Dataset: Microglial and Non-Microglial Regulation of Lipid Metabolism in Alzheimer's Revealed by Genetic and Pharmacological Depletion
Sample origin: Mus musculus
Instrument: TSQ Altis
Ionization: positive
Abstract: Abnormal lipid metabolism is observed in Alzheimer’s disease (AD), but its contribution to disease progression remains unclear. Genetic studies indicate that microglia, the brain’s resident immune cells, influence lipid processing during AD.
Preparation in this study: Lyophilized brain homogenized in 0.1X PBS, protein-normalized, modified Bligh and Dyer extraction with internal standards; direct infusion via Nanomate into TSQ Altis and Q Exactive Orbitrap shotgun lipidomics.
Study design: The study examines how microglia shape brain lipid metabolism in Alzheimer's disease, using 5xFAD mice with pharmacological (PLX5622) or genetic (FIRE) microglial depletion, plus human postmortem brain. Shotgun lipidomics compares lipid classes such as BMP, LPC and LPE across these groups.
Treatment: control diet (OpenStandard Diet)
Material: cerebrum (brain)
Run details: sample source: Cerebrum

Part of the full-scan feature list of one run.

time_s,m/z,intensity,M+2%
326,602.8,1.9e5,-
327,970.0,2.6e5,-
327,649.1,2.4e5,-
327,604.9,2.3e5,-
327,686.1,2.1e5,-
327,961.9,1.8e5,-
327,627.8,1.6e5,-
328,937.8,2.6e5,-
328,624.8,2.5e5,-
328,952.2,2.5e5,-
328,647.8,2.5e5,-
329,879.9,2.7e5,-
329,972.5,2.6e5,-
329,676.6,2.4e5,-
329,956.2,2.3e5,-
329,976.9,2.3e5,-
329,713.0,2.3e5,-
329,665.9,2.1e5,-
329,879.0,2.0e5,-
329,985.5,2.7e5,-
329,881.0,2.7e5,-
329,967.2,2.6e5,-
329,912.3,2.6e5,-
329,959.3,2.3e5,-
329,620.4,1.9e5,-
329,611.7,1.7e5,-
330,946.0,2.6e5,-
330,728.9,2.4e5,-
330,606.2,2.1e5,-
330,608.6,1.5e5,-
330,656.6,1.5e5,-
331,688.2,2.6e5,-
331,949.3,2.3e5,-
331,977.4,2.1e5,-
332,918.7,2.7e5,-
332,665.1,1.6e5,-
333,909.3,2.8e5,-
333,951.3,2.6e5,-
333,690.0,2.6e5,-
333,887.2,2.4e5,-
